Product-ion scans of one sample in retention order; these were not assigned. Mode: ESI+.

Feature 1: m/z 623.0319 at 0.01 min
623.0317/100
558.0144/26
540.0037/89
477.9852/33
475.9899/17
455.9839/14
415.9664/11
413.9703/13
393.9640/18
331.9435/10

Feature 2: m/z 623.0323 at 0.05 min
623.0309/100
558.0157/26
541.0062/11
540.0037/84
477.9857/30
475.9880/18
455.9836/13
415.9659/11
413.9729/9
393.9625/18

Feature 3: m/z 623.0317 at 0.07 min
623.0320/100
558.0145/24
540.0044/86
477.9857/33
475.9901/18
455.9846/16
415.9651/10
413.9711/12
393.9624/18
331.9438/11

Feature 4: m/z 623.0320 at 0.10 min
623.0317/100
558.0139/27
540.0040/81
477.9848/31
475.9887/19
455.9815/15
415.9680/11
413.9705/12
393.9635/14
331.9455/9

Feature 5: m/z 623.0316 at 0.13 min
623.0314/100
558.0156/26
541.0083/10
540.0036/79
477.9858/32
475.9895/16
455.9823/18
415.9652/13
413.9724/11
393.9629/14

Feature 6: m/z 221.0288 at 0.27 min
175.0254/8
157.0139/12
139.0023/22
126.9995/8
118.9938/27
114.9982/7
105.0830/9
104.0813/100
100.9824/16
82.9675/9

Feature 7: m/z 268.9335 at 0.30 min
267.1493/16
150.8993/8
138.0321/15
136.0385/9
122.0482/13
118.0605/13
116.0463/100
110.0470/20
87.0171/9
70.0348/16

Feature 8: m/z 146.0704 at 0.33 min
146.0701/17
130.0265/10
111.0299/8
87.0352/9
87.0160/36
86.0317/99
84.0526/9
84.0155/100
70.0347/8
69.0026/11

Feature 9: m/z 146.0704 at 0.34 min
146.0702/23
130.0265/9
111.0288/12
87.0354/8
87.0161/52
86.0318/100
84.0530/6
84.0159/83
70.0349/7
69.0023/16

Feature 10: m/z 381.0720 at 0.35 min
381.0724/50
236.1350/89
175.0393/23
148.0388/28
147.0547/25
146.0706/34
130.0731/30
130.0270/100
112.0613/30
84.0162/27

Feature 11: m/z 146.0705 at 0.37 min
146.0698/17
119.0354/4
111.0290/8
87.0157/37
86.0320/100
84.0517/4
84.0156/32
83.0318/6
70.0347/29
69.0022/11

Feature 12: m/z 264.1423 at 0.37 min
264.1427/9
137.0850/3
136.0390/100
130.0256/3
119.0107/4
112.0623/14
85.0001/6
84.0158/7
71.0380/3
70.0348/71

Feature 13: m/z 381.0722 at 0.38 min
250.0797/45
249.0977/39
229.0151/46
185.0815/36
152.0350/52
136.0385/100
132.0777/38
130.0719/36
130.0258/51
86.0683/43

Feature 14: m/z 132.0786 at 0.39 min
119.0111/9
87.0725/5
86.0683/100
86.0329/4
84.0516/4
84.0158/13
71.0385/8
70.0347/90
69.0394/12
68.0199/4

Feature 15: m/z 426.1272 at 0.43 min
383.1382/12
382.1351/62
324.0626/18
323.0597/100
305.0475/7
278.0545/10
277.0519/69
261.0547/11
127.0088/42
124.9932/25

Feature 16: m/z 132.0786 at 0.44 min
119.0085/5
111.9968/4
86.0680/100
84.0196/4
71.0378/6
71.0185/5
70.0347/42
69.0388/11

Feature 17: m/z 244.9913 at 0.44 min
171.0086/4
143.0116/4
132.0787/68
130.0736/4
128.0471/10
124.9995/11
116.0461/12
112.0249/4
86.0681/100
84.0159/11

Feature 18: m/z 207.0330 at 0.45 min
156.9916/18
138.9794/17
128.9935/7
124.9993/10
123.0684/8
115.0138/44
110.9821/31
100.9967/23
82.9840/100
68.9660/5

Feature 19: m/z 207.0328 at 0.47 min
156.9918/23
138.9802/21
128.9953/14
124.9992/10
123.0680/13
115.0139/49
110.9822/36
100.9964/40
82.9839/100
68.9655/7

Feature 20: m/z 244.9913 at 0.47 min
132.0784/58
130.0718/9
128.0474/12
124.9995/14
116.0457/40
112.0249/12
99.0176/7
86.0681/100
84.0160/41
71.0195/6

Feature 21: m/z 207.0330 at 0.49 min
178.0314/14
156.9917/17
138.9802/20
128.9938/9
124.9993/10
115.0141/39
110.9819/26
100.9967/23
82.9842/100
68.9662/8

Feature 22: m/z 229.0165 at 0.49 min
144.0432/6
142.0636/12
124.9995/10
116.0460/81
99.0174/15
98.0335/7
97.0022/4
85.0185/3
84.0158/100
71.0192/11

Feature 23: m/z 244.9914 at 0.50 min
132.0783/65
130.0697/21
128.0476/39
124.9983/15
116.0460/75
112.0255/26
99.0175/14
86.0681/100
84.0518/20
84.0159/96

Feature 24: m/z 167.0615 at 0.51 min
121.0606/9
120.0562/100
105.0186/5
104.0320/6
103.0276/66
93.0420/7
91.0269/7
84.0157/55
79.0244/5
77.0090/5

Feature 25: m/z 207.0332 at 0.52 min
178.0313/23
160.0178/24
156.9924/22
142.1011/34
138.9796/32
128.0840/19
115.0141/46
110.9824/37
100.9969/33
82.9839/100

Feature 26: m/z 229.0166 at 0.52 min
169.1136/23
142.0625/15
127.0090/12
116.0458/70
99.0174/12
97.0020/15
85.0000/13
84.0519/14
84.0164/100
70.0348/18

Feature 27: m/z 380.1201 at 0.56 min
336.1277/36
293.0478/10
278.0546/14
277.0516/100
259.0401/19
232.0277/9
166.0660/11
127.0086/35
124.9925/17
120.0562/20

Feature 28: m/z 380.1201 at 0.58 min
336.1272/38
293.0466/10
278.0549/12
277.0520/100
259.0400/21
232.0273/10
166.0665/7
127.0085/41
124.9926/19
120.0566/11

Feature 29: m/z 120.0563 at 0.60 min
120.0566/9
118.0409/8
105.0180/30
104.0306/9
103.0282/100
102.0213/9
95.0216/29
93.0423/9
91.0272/41
77.0090/44

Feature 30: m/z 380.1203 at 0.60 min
336.1281/35
293.0473/9
278.0545/15
277.0516/100
259.0405/21
232.0282/9
216.0729/6
127.0088/41
124.9929/17
120.0563/8

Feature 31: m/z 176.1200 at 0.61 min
141.9941/8
117.0275/5
112.0636/6
98.9481/11
96.9711/5
95.0218/7
85.0370/30
84.0152/9
70.0344/100
68.0172/6

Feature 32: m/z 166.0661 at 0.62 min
121.0595/7
120.0563/100
105.0188/6
104.0312/6
103.0279/91
95.0220/5
93.0423/7
91.0269/10
79.0247/5
77.0090/9

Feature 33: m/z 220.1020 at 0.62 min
202.0897/27
192.0469/16
184.0775/25
142.0633/39
137.0842/18
124.0516/100
97.9969/46
95.0223/29
90.0270/42
69.9977/13

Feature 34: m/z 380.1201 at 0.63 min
336.1276/38
293.0470/10
278.0545/13
277.0515/100
259.0403/17
252.0582/13
232.0277/10
216.0735/7
127.0084/38
124.9930/17

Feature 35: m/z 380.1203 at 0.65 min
336.1282/40
293.0483/11
278.0541/13
277.0519/100
259.0403/22
252.0586/59
234.0471/10
162.0570/16
127.0086/46
124.9925/16

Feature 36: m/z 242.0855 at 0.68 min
242.0849/14
156.0739/5
155.0720/100
124.9987/7
122.0343/6
112.0606/14
110.0351/5
96.0169/5
84.0515/7
70.0343/23

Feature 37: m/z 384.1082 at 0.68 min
384.1074/3
253.0612/9
252.0585/100
234.0476/16
206.0509/11
192.0333/14
188.0383/12
162.0571/21
136.0392/14
120.0560/3

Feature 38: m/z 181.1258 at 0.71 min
140.0127/14
112.0618/10
97.9420/7
95.0250/9
91.0266/15
79.0245/6
77.0092/6
71.0371/7
70.0351/100
65.0083/5

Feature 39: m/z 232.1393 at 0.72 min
232.1378/7
173.0621/11
144.0801/12
116.0453/19
99.0178/7
86.0688/14
84.9998/100
84.0523/8
84.0157/15
74.0308/10

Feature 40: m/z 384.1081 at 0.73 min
384.1089/3
253.0613/10
252.0590/100
235.0492/2
234.0469/16
206.0502/10
192.0335/14
188.0385/15
162.0567/23
136.0387/14

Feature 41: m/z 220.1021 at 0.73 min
192.0469/40
176.0871/84
158.0755/98
137.0846/86
124.9993/31
124.0512/50
119.0481/100
118.0401/38
115.0136/28
97.9963/35

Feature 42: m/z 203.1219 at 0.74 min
158.1005/6
139.0149/6
132.0788/14
124.9988/19
97.0016/19
86.0683/100
86.0328/6
84.0529/8
84.0157/12
69.0034/6

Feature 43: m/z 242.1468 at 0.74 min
165.0817/3
156.0754/7
155.0712/100
151.0169/15
140.9968/3
113.0450/3
112.0611/20
96.0176/7
84.0166/3
70.0346/29

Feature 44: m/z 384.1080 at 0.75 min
384.1074/3
253.0611/10
252.0588/100
234.0475/18
206.0502/12
192.0335/16
188.0383/16
162.0570/24
148.0393/3
136.0389/15

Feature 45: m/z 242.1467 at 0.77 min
179.0154/5
156.0730/7
155.0716/100
151.0174/29
138.0434/5
124.9990/4
123.0195/4
112.0617/23
96.0184/5
70.0347/19

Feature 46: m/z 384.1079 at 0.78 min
384.1071/3
253.0611/11
252.0589/100
235.0519/2
234.0470/14
206.0501/12
192.0335/14
188.0382/14
162.0570/25
136.0390/13

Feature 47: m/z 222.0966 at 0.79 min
176.0874/81
158.0756/100
151.0171/18
143.0510/23
137.0846/15
130.0419/14
119.0484/100
118.0405/26
115.0143/40
82.9841/29

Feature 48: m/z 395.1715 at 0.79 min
349.1694/18
313.0219/25
293.0486/20
285.0261/17
261.0189/94
243.0324/64
231.0515/20
152.0354/44
112.0620/69
70.0349/100

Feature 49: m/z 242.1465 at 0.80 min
199.0689/17
194.0622/8
179.0149/11
156.0717/9
155.0713/100
151.0174/63
132.0579/9
112.0613/28
84.0155/12
70.0338/36

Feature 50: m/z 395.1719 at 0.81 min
295.0608/11
261.0205/39
243.0320/36
241.0346/11
231.0493/14
204.0692/12
175.0382/15
152.0354/43
112.0616/63
70.0347/100

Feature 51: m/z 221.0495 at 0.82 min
176.0871/62
158.0750/94
143.0509/18
138.9804/19
124.9996/20
119.0481/96
118.0407/30
115.0140/100
110.9814/25
82.9843/75

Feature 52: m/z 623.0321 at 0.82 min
623.0317/100
558.0137/30
541.0064/9
540.0039/84
477.9861/31
475.9907/15
455.9813/14
415.9676/9
413.9706/11
393.9646/15

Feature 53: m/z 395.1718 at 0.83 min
313.0247/7
285.0288/6
261.0239/7
243.0315/22
231.0471/8
229.0339/6
204.0697/17
152.0350/38
112.0615/39
70.0347/100

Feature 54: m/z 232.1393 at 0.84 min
232.1375/8
196.0604/8
186.0027/12
165.0390/7
144.0804/12
86.0678/20
86.0034/6
84.9999/100
84.0524/7
84.0159/7

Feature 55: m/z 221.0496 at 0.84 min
176.0877/23
158.0752/29
156.9921/20
138.9801/24
124.9988/20
119.0483/17
115.0140/100
110.9823/34
100.9963/14
82.9841/91

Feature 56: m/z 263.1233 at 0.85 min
204.0707/23
179.0124/12
152.0357/48
116.0439/14
112.0613/21
102.0286/12
86.0677/21
84.0147/19
71.0385/19
70.0350/100

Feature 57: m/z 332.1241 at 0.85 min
215.1225/28
201.0706/31
185.1459/30
137.0370/29
133.0268/96
130.0620/36
115.0137/47
86.0683/100
84.9994/24
84.0156/26

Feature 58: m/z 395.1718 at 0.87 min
354.1372/26
313.0238/37
275.0410/27
261.0263/25
259.0459/31
243.0304/55
231.0495/28
152.0354/28
112.0619/47
70.0347/100

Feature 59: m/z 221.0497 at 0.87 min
156.9920/15
143.0117/9
138.9792/23
137.0844/6
128.9943/7
124.9990/19
115.0141/100
110.9830/16
100.9968/14
82.9840/91

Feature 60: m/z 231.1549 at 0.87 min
214.0734/72
196.0612/100
194.0474/25
178.0492/25
165.0400/73
164.0330/49
152.0312/28
86.0683/37
84.9998/30
70.0342/27

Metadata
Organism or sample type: Fistulina hepatica
Acquired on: impact HD
Material: mushroom fruiting body tissue
Setting: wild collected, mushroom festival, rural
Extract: methanol
Study: Mount Pisgah Mushrooms 2019 Samples
